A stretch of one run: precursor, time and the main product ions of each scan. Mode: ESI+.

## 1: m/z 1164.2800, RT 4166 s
580.898; 16 / 581.895; 67 / 582.871; 100 / 583.834; 68
584.829; 17

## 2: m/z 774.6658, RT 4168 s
580.881; 100 / 756.030; 11 / 757.030; 23

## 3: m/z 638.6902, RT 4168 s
283.263; 31 / 296.331; 36 / 324.362; 27 / 325.366; 37
328.357; 68 / 329.361; 69 / 330.364; 30 / 338.377; 39
352.394; 100 / 354.372; 32 / 356.387; 73 / 357.391; 71
358.394; 31 / 412.412; 27

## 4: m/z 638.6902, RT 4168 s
422.680; 7 / 508.789; 5 / 551.063; 6 / 578.170; 4
580.834; 8 / 582.633; 5 / 592.931; 5 / 603.047; 5
619.984; 23 / 620.867; 100 / 621.813; 21

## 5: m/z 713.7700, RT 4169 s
132.138; 19 / 133.142; 7 / 580.639; 7 / 581.642; 49
582.645; 100

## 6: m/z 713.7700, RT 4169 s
580.923; 20 / 581.882; 100 / 582.841; 73

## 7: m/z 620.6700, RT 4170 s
522.831; 11 / 590.980; 11 / 602.158; 10 / 602.874; 100
603.860; 86

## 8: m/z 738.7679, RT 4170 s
580.839; 27 / 597.733; 9 / 606.917; 12 / 607.865; 52
631.933; 10 / 673.980; 22 / 680.963; 21 / 682.918; 12
686.008; 9 / 695.411; 14 / 703.930; 23 / 719.966; 15
720.943; 100 / 721.951; 22

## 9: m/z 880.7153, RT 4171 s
526.802; 17 / 543.851; 14 / 597.769; 47 / 598.819; 42
599.685; 91 / 600.823; 67 / 611.824; 20 / 768.934; 16
825.031; 17 / 835.892; 14 / 846.130; 24 / 862.017; 54
863.119; 100 / 864.081; 71

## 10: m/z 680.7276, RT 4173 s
173.133; 9 / 578.786; 9 / 592.886; 6 / 605.957; 5
620.784; 5 / 624.870; 34 / 628.042; 6 / 644.927; 14
645.997; 20 / 661.961; 37 / 662.952; 76 / 663.908; 100

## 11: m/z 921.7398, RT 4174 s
552.913; 18 / 575.573; 20 / 576.788; 30 / 580.848; 59
599.806; 21 / 600.767; 32 / 601.821; 32 / 602.847; 46
623.851; 14 / 624.877; 19 / 862.043; 23 / 903.233; 20
904.237; 47 / 905.161; 100

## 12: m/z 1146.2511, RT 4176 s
566.623; 94 / 567.627; 89 / 580.639; 88 / 581.642; 100

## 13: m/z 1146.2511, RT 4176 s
566.857; 95 / 567.844; 100 / 580.895; 92 / 581.873; 100

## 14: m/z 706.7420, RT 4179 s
633.037; 4 / 653.909; 12 / 671.874; 100 / 687.947; 6
688.948; 24 / 689.893; 34

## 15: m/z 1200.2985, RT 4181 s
580.945; 30 / 581.927; 48 / 594.552; 19 / 596.628; 20
597.692; 18 / 613.824; 35 / 614.634; 42 / 620.957; 100
621.928; 60 / 640.898; 44 / 642.147; 18 / 995.466; 30
1183.395; 67 / 1184.137; 28

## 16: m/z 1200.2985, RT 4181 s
580.957; 42 / 587.715; 7 / 594.710; 9 / 596.813; 19
597.717; 13 / 613.741; 44 / 620.903; 100 / 624.662; 8
638.801; 8 / 639.787; 30 / 641.904; 16 / 1052.414; 8
1140.529; 7 / 1182.469; 39

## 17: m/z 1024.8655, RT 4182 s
279.318; 6 / 464.489; 73 / 465.102; 5 / 543.762; 7
561.703; 100 / 562.457; 5 / 686.831; 36 / 714.746; 18
784.923; 16 / 1007.296; 13

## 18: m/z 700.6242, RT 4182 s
364.415; 6 / 390.443; 4 / 581.911; 38 / 582.892; 100
583.889; 34 / 682.033; 8 / 683.146; 25 / 683.871; 68

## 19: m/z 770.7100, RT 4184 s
495.605; 15 / 496.604; 46 / 497.594; 48 / 523.669; 23
524.647; 78 / 525.635; 100 / 552.682; 13 / 553.671; 17
629.728; 8 / 751.989; 6 / 752.957; 9

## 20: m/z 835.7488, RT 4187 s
184.073; 5 / 485.315; 4 / 513.347; 4 / 527.364; 5
555.395; 5 / 569.405; 5 / 583.433; 4 / 652.597; 5
667.519; 6 / 723.583; 100 / 779.646; 83

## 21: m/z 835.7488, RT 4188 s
563.730; 6 / 723.916; 8 / 776.991; 7 / 779.895; 100
817.180; 6 / 818.160; 12 / 819.079; 6

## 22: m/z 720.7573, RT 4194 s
184.121; 7 / 269.231; 4 / 579.837; 6 / 662.900; 5
668.035; 5 / 685.971; 34 / 702.006; 17 / 703.055; 54
703.936; 100

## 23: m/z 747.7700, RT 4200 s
123.117; 5 / 184.073; 100 / 185.077; 9 / 729.776; 5

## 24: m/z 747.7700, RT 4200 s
184.111; 12 / 553.861; 6 / 606.760; 36 / 687.913; 6
691.924; 9 / 705.878; 5 / 712.054; 9 / 720.007; 5
729.913; 100 / 730.927; 20

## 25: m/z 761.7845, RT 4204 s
184.073; 100 / 185.077; 12

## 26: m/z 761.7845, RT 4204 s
184.145; 56 / 575.948; 9 / 590.909; 8 / 591.946; 12
648.908; 14 / 702.068; 9 / 706.018; 10 / 726.042; 10
743.208; 16 / 744.016; 100 / 745.053; 24

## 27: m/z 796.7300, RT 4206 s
496.752; 13 / 521.692; 13 / 522.692; 55 / 523.680; 95
524.709; 98 / 525.699; 100 / 549.704; 9 / 550.751; 39
551.729; 66 / 552.713; 41 / 553.741; 50 / 740.985; 24
779.009; 20 / 779.971; 14

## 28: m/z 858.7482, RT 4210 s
535.671; 26 / 549.714; 40 / 559.684; 27 / 561.745; 9
563.695; 38 / 573.699; 21 / 575.724; 11 / 587.766; 15
589.742; 100 / 603.753; 30 / 824.047; 11 / 840.104; 13
841.135; 15 / 841.996; 55

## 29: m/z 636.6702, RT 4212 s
282.316; 18 / 300.326; 92 / 312.330; 4 / 313.331; 7
324.362; 20 / 326.343; 9 / 327.346; 9 / 328.357; 28
338.378; 19 / 341.360; 8 / 352.392; 12 / 356.388; 100
604.637; 4 / 618.692; 16

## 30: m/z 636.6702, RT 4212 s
357.799; 10 / 578.960; 14 / 579.862; 10 / 604.882; 26
618.192; 11 / 618.951; 100 / 619.951; 18

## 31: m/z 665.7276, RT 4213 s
171.160; 13 / 608.714; 14 / 609.624; 80 / 630.670; 18
647.056; 51 / 647.956; 100 / 648.880; 58

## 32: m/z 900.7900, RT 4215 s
599.686; 8 / 600.714; 23 / 601.694; 31 / 602.722; 34
603.712; 34 / 866.026; 7 / 883.065; 30 / 884.018; 100

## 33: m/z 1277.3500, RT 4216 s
281.138; 53 / 325.178; 43 / 341.186; 28 / 355.232; 100
356.219; 34 / 357.222; 24 / 429.327; 78 / 430.211; 55
431.276; 54 / 503.333; 48 / 504.404; 26 / 505.351; 24
1218.313; 26 / 1260.508; 56

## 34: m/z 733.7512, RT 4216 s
109.101; 7 / 184.073; 100 / 185.077; 14 / 715.751; 5

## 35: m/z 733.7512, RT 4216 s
184.124; 28 / 185.203; 6 / 578.924; 15 / 592.843; 5
619.943; 5 / 620.911; 11 / 675.106; 6 / 677.936; 20
697.098; 13 / 698.063; 13 / 699.058; 5 / 715.025; 52
715.991; 100 / 717.034; 43

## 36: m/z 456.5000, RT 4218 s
300.325; 29 / 301.329; 100 / 302.333; 87 / 311.347; 6
312.357; 7 / 339.382; 17 / 340.386; 19 / 368.415; 8
392.169; 4 / 410.465; 6 / 438.410; 5

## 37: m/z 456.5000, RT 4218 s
205.263; 15 / 303.137; 55 / 325.766; 12 / 350.404; 7
357.756; 14 / 370.374; 10 / 382.939; 7 / 409.664; 44
411.418; 14 / 414.380; 10 / 425.463; 16 / 429.948; 9
438.466; 100 / 439.539; 26

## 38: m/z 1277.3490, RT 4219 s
281.332; 58 / 341.244; 25 / 355.148; 93 / 356.247; 36
429.382; 100 / 430.375; 41 / 503.333; 38 / 543.575; 23
674.076; 43 / 700.954; 50 / 1111.594; 23 / 1231.585; 23
1259.616; 79 / 1260.623; 67

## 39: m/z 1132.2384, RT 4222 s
296.331; 23 / 324.362; 6 / 534.597; 5 / 552.608; 98
562.630; 6 / 580.639; 100

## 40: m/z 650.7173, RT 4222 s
632.067; 5 / 633.060; 47 / 633.930; 100

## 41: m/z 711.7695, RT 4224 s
132.138; 17 / 580.639; 100 / 594.654; 11

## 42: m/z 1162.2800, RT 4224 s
580.639; 51 / 581.642; 100 / 582.645; 49

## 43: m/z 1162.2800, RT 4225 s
580.888; 45 / 581.844; 100 / 582.817; 50

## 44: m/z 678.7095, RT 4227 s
324.167; 74 / 585.878; 7 / 594.914; 6 / 643.971; 4
648.997; 4 / 650.013; 10 / 650.932; 9 / 659.945; 55
660.991; 100 / 661.947; 52

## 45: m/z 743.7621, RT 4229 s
463.663; 6 / 477.711; 6 / 491.725; 7 / 519.734; 6
533.719; 6 / 547.750; 6 / 561.848; 5 / 575.716; 6
685.978; 6 / 687.996; 8 / 708.105; 12 / 725.120; 8
725.990; 100 / 726.927; 6

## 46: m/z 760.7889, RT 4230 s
184.139; 70 / 184.902; 4 / 619.818; 8 / 705.157; 14
725.053; 5 / 726.101; 8 / 728.996; 8 / 742.184; 5
743.026; 48 / 743.998; 100

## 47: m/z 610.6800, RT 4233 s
592.023; 100 / 593.057; 6

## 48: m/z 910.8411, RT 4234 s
575.714; 10 / 577.710; 30 / 587.656; 17 / 589.707; 48
591.820; 15 / 601.743; 21 / 611.764; 41 / 637.753; 38
641.831; 15 / 651.722; 22 / 876.039; 100 / 892.111; 11
893.316; 27 / 894.047; 70

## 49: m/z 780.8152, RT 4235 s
390.421; 29 / 639.756; 9 / 716.048; 21 / 718.115; 14
720.581; 10 / 721.838; 32 / 722.833; 15 / 724.006; 14
728.027; 12 / 745.036; 10 / 745.947; 41 / 762.133; 20
762.956; 100 / 763.924; 38

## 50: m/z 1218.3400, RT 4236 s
608.669; 50 / 609.673; 100 / 610.677; 50

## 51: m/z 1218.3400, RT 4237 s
608.946; 55 / 609.906; 100 / 610.838; 45

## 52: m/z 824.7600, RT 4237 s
523.689; 33 / 524.677; 90 / 525.639; 88 / 549.705; 24
550.672; 89 / 551.658; 100 / 552.664; 21 / 553.682; 21
577.695; 20 / 578.704; 68 / 579.683; 96 / 807.174; 5
807.986; 34

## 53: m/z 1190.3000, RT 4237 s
580.639; 47 / 581.641; 98 / 582.644; 44 / 608.669; 48
609.673; 100 / 610.676; 53

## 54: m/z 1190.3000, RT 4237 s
580.847; 50 / 581.854; 98 / 582.849; 45 / 608.876; 47
609.895; 100 / 610.881; 57

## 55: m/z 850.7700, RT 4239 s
549.671; 31 / 550.713; 94 / 551.700; 100 / 552.377; 7
575.768; 9 / 576.758; 29 / 577.735; 45 / 578.749; 33
579.743; 40 / 603.769; 7 / 604.765; 23 / 605.769; 41
833.975; 49

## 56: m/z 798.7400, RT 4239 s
496.676; 4 / 523.646; 26 / 524.644; 86 / 525.669; 100
551.683; 13 / 552.696; 54 / 553.701; 69

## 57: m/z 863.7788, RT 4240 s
109.102; 76 / 121.101; 86 / 193.225; 50 / 235.834; 53
265.999; 53 / 289.254; 100 / 577.506; 71 / 608.664; 86
649.750; 53 / 657.590; 55 / 665.065; 52 / 788.808; 55
807.671; 79

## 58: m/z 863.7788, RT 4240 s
525.628; 21 / 551.857; 21 / 563.739; 41 / 564.764; 37
577.788; 22 / 578.781; 26 / 590.743; 27 / 591.790; 38
592.879; 33 / 606.795; 22 / 807.995; 72 / 845.137; 26
846.071; 100 / 847.105; 98

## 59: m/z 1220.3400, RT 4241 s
608.669; 16 / 609.673; 68 / 610.677; 100 / 611.680; 65
612.682; 16

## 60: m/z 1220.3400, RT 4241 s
608.887; 18 / 609.927; 71 / 610.887; 100 / 611.860; 69
612.869; 18

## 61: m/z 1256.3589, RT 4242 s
577.766; 15 / 608.920; 19 / 648.977; 100 / 649.956; 73
670.728; 38 / 673.100; 17 / 682.487; 18 / 694.868; 12
696.755; 40 / 697.792; 32 / 724.865; 15 / 973.084; 17
1136.431; 12 / 1239.409; 41

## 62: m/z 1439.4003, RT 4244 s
523.657; 8 / 739.944; 8 / 782.859; 7 / 815.278; 9
816.156; 7 / 832.589; 17 / 833.229; 100 / 852.082; 9
853.433; 10 / 879.958; 12 / 891.945; 9 / 1218.354; 20
1422.688; 21 / 1423.769; 14

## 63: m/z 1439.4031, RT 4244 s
759.940; 27 / 765.100; 27 / 809.015; 36 / 822.007; 27
831.139; 31 / 837.120; 41 / 853.018; 33 / 878.108; 65
879.287; 34 / 883.348; 48 / 1092.213; 33 / 1362.814; 32
1377.137; 29 / 1421.657; 100

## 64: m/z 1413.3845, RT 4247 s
403.744; 39 / 531.833; 25 / 626.952; 18 / 782.051; 22
805.243; 54 / 806.105; 30 / 834.331; 26 / 837.821; 55
839.021; 21 / 853.016; 100 / 1036.300; 43 / 1100.548; 23
1369.849; 51 / 1395.540; 43

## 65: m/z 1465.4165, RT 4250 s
651.222; 15 / 768.946; 18 / 840.847; 19 / 854.070; 23
857.429; 41 / 861.057; 15 / 870.958; 20 / 874.526; 15
905.058; 22 / 1004.545; 36 / 1139.312; 27 / 1271.387; 24
1297.391; 17 / 1447.772; 100

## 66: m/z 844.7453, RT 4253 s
184.073; 100 / 185.077; 8 / 608.677; 11

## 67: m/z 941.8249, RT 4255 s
617.924; 6 / 629.933; 6 / 641.882; 9 / 643.812; 13
795.222; 5 / 798.112; 5 / 881.300; 7 / 882.037; 9
884.295; 12 / 886.035; 28 / 910.272; 9 / 923.306; 51
924.286; 100 / 925.157; 47

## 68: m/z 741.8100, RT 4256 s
132.138; 18 / 133.142; 5 / 608.668; 4 / 609.673; 36
610.677; 100 / 741.802; 17

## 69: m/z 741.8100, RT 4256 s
608.975; 4 / 609.933; 37 / 610.904; 100

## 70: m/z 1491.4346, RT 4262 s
608.933; 59 / 819.145; 46 / 850.729; 42 / 862.783; 41
903.958; 41 / 906.993; 100 / 907.903; 39 / 931.208; 85
946.170; 39 / 1262.170; 45 / 1305.622; 44 / 1379.953; 42
1442.689; 41 / 1473.717; 57

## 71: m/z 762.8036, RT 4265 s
184.073; 100 / 185.077; 14 / 186.077; 8

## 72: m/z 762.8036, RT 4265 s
184.185; 10 / 283.294; 5 / 479.716; 5 / 521.803; 6
577.891; 8 / 727.074; 5 / 728.031; 52 / 729.008; 6
744.182; 15 / 745.113; 80 / 746.000; 100

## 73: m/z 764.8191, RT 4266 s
536.796; 6 / 608.977; 7 / 712.097; 14 / 729.218; 6
730.042; 38 / 745.844; 4 / 747.021; 35 / 747.989; 100

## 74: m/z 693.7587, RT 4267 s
608.996; 20 / 622.921; 5 / 629.037; 5 / 630.489; 6
633.762; 6 / 635.457; 5 / 637.825; 9 / 646.997; 5
647.902; 14 / 657.914; 5 / 658.961; 7 / 674.945; 17
676.002; 70 / 676.931; 100

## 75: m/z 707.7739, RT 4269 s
133.931; 8 / 135.153; 8 / 171.117; 29 / 184.073; 100
185.076; 12 / 216.847; 8 / 227.177; 8 / 415.225; 9
520.570; 8 / 577.645; 13 / 618.685; 17 / 619.699; 8
640.821; 8 / 689.736; 23

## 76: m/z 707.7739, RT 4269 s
382.710; 11 / 566.044; 12 / 577.877; 15 / 619.035; 11
619.894; 7 / 622.999; 10 / 646.930; 10 / 647.983; 18
652.075; 7 / 672.026; 8 / 673.005; 28 / 689.029; 49
689.996; 100 / 691.040; 90

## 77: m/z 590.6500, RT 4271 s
591.145; 100

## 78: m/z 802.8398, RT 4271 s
508.619; 4 / 549.925; 5 / 608.974; 10 / 609.875; 70
743.963; 12 / 745.985; 5 / 747.962; 16 / 762.190; 12
768.257; 16 / 770.377; 5 / 772.120; 5 / 784.217; 5
786.051; 100 / 787.137; 22

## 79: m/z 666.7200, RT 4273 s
212.130; 6 / 338.377; 16 / 352.393; 31 / 353.397; 37
354.399; 9 / 356.389; 77 / 357.392; 100 / 358.395; 33
374.691; 7 / 485.960; 6 / 512.052; 6 / 592.624; 9
647.725; 31 / 648.719; 11

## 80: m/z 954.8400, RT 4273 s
93.070; 41 / 95.086; 100 / 106.920; 34 / 109.101; 85
121.101; 61 / 135.118; 37 / 143.950; 35 / 184.073; 58
534.924; 33 / 591.113; 40 / 654.544; 52 / 655.555; 83
687.707; 37 / 931.755; 33

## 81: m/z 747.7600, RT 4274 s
184.146; 11 / 463.775; 4 / 606.801; 22 / 634.922; 5
688.074; 5 / 689.005; 4 / 689.968; 10 / 691.041; 4
691.911; 7 / 712.127; 16 / 729.065; 17 / 730.010; 100
730.983; 7

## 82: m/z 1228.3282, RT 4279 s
608.877; 63 / 609.889; 58 / 620.867; 87 / 621.990; 89
624.808; 48 / 625.756; 32 / 626.688; 33 / 638.873; 17
652.793; 100 / 666.845; 20 / 667.944; 18 / 680.860; 70
1185.795; 20 / 1211.485; 47

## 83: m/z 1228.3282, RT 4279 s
608.925; 89 / 620.930; 100 / 624.859; 47 / 625.736; 31
638.818; 11 / 639.818; 15 / 641.716; 11 / 651.831; 13
652.858; 17 / 653.766; 12 / 666.803; 11 / 667.743; 34
889.140; 11 / 1210.463; 31

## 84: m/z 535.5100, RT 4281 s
237.246; 31 / 517.686; 100

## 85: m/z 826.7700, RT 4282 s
524.689; 6 / 525.704; 7 / 551.750; 24 / 552.735; 88
553.713; 100 / 580.774; 6 / 581.796; 8

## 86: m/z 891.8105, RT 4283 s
553.754; 43 / 571.770; 26 / 577.754; 43 / 590.802; 37
591.800; 47 / 592.867; 51 / 603.828; 30 / 605.806; 34
617.798; 27 / 618.899; 30 / 619.853; 26 / 873.232; 30
874.147; 74 / 875.176; 100

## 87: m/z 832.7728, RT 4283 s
127.950; 11 / 137.893; 13 / 165.202; 13 / 184.073; 52
239.237; 45 / 267.268; 100 / 281.054; 12 / 295.300; 22
299.140; 11 / 323.331; 25 / 388.934; 13 / 416.946; 14
578.419; 14 / 667.065; 11

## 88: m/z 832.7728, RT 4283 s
510.803; 9 / 534.888; 9 / 535.728; 12 / 538.901; 8
561.803; 40 / 566.835; 19 / 575.772; 8 / 587.906; 6
594.861; 7 / 776.805; 14 / 796.944; 8 / 805.230; 5
814.953; 100 / 816.086; 48

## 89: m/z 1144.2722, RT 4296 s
536.778; 13 / 582.662; 14 / 583.683; 18 / 625.789; 15
891.819; 27 / 892.929; 19 / 962.194; 11 / 967.191; 12
970.072; 13 / 1066.685; 17 / 1084.374; 17 / 1098.272; 14
1126.456; 100 / 1127.348; 21

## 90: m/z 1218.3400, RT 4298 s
608.670; 52 / 609.673; 100 / 610.677; 50

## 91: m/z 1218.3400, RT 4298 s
608.908; 49 / 609.883; 100 / 610.865; 51

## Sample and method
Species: Homo sapiens
Instrument: LTQ Orbitrap Velos
Run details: treatment: mock infection; material: primary human airway epithelial cells; time: 24 h; method: lipidomics LC-MS/MS positive mode, HSS T3 column, LTQ Orbitrap Velos
Dataset: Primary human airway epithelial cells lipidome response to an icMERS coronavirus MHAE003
